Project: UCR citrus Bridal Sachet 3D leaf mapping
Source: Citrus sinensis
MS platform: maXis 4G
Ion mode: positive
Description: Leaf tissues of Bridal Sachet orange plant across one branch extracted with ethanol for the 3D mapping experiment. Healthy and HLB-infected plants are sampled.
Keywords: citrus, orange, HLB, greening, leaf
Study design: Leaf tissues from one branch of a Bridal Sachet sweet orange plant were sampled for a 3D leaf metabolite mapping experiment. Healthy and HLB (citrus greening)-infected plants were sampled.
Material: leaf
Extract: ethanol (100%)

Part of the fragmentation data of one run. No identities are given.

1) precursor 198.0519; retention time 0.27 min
strong (>30%): 198.0519
medium (5-30%): 110.0063 131.0337 146.0344 148.0260 154.0379 159.0531 160.9968 174.0219 180.0379

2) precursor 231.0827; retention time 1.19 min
strong (>30%): 231.0818
medium (5-30%): 149.0659 185.1625
weak (<5%): 183.0012 212.0305

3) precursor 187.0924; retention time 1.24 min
strong (>30%): 105.0318 187.0929
medium (5-30%): 118.0633 132.0403 144.0876 146.0697 147.0449 158.9960 159.0621 183.0682

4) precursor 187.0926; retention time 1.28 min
strong (>30%): 187.0932
medium (5-30%): 81.0612 109.1024 127.0790 143.0690 146.0579 147.0650 163.0272 163.9376 169.9726

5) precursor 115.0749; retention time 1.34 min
strong (>30%): 115.0755
medium (5-30%): 97.0643

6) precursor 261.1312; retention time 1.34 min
strong (>30%): 261.1312
medium (5-30%): 177.0573 244.1607
weak (<5%): 86.0967 129.9548 170.0570 218.1135 243.0067

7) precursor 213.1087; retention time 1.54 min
strong (>30%): 213.1081
weak (<5%): 84.9607 127.0362 152.0794 154.1346 192.0303 196.0930

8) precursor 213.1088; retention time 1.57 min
strong (>30%): 213.1077
weak (<5%): 98.9870 113.0978 129.9719 201.0015

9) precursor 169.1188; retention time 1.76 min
strong (>30%): 169.1203
medium (5-30%): 81.0697 109.0626 109.1036 111.9669 125.0997 130.0070 141.0910

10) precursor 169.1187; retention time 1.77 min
strong (>30%): 169.1189
medium (5-30%): 109.0616 125.0978 135.0715 147.0023 151.0789
weak (<5%): 124.1185 151.1056

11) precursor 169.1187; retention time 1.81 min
strong (>30%): 169.1178
medium (5-30%): 129.1247 148.0230
weak (<5%): 151.0746 151.0919 153.0902

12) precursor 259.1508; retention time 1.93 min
strong (>30%): 259.1512
medium (5-30%): 210.0768 223.8220 237.9358 247.0678
weak (<5%): 173.1156

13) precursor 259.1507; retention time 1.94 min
strong (>30%): 259.1483
medium (5-30%): 113.0611 127.1086 164.9867 192.0296 218.0366 224.1735 237.7592
weak (<5%): 201.0725

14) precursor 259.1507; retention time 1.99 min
strong (>30%): 259.1493
medium (5-30%): 123.1186 147.0419 219.0909 223.1328 225.0750

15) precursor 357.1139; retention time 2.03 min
strong (>30%): 341.2188 357.1166
medium (5-30%): 95.0869 177.1153 211.1280 253.0996 263.1186 313.1265 342.2159 351.1184

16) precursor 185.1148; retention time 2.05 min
strong (>30%): 185.1175
medium (5-30%): 109.0647 125.0994 131.0830 141.9584 145.9313 167.1082 174.9837 175.0370

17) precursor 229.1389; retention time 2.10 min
strong (>30%): 229.1385
medium (5-30%): 128.9534 186.9568 195.1344 196.0651 219.0191

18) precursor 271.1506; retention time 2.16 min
strong (>30%): 271.1506
medium (5-30%): 153.0653 154.9978 169.0707 189.1231 195.0185 211.0672 212.1040 247.0863 263.1092

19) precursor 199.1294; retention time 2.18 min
strong (>30%): 199.1315
medium (5-30%): 79.0562 105.0697 107.0864 111.0774 119.0844 164.1174 165.1293 181.1214 183.1392

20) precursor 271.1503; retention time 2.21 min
strong (>30%): 271.1496
medium (5-30%): 247.0831
weak (<5%): 84.9593 109.1030 219.0877 229.0732 249.0995 260.0308 269.1305 269.1770

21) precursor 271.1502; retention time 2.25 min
strong (>30%): 271.1508
weak (<5%): 84.9584 108.0880 144.9574 183.0861 210.0237 210.1549 247.0842 251.0776 251.1168

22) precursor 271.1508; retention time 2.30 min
strong (>30%): 271.1508
weak (<5%): 109.1005 236.0509 252.8442

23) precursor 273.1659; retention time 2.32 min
strong (>30%): 273.1657
medium (5-30%): 271.1502

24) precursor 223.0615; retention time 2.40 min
strong (>30%): 109.1010 133.0981 149.1164 165.0228 182.9794 196.9684 207.0311 207.1512 209.0180
medium (5-30%): 132.9983

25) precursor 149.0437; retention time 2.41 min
strong (>30%): 149.0446
medium (5-30%): 133.0116
weak (<5%): 105.9825 115.0014 128.0618 130.0471 134.0070

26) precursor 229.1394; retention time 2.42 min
strong (>30%): 229.1387
medium (5-30%): 97.0624 127.0387 154.0706 211.1360 219.0175 226.1138
weak (<5%): 219.9582

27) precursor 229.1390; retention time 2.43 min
strong (>30%): 229.1397
medium (5-30%): 85.0318 97.0289 135.1175 137.0942 159.9634 164.9826 186.9511 187.0253 193.0877

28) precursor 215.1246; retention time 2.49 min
strong (>30%): 215.1275
medium (5-30%): 131.9350 149.0938 207.0506 213.1057

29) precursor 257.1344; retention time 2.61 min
strong (>30%): 257.1375
medium (5-30%): 164.0459 177.1698 181.0781 215.0727 241.8034

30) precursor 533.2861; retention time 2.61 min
strong (>30%): 533.2867
medium (5-30%): 160.0741 177.0532
weak (<5%): 147.0421 178.0608 178.0806 206.1341 308.1677 531.1046 531.2289
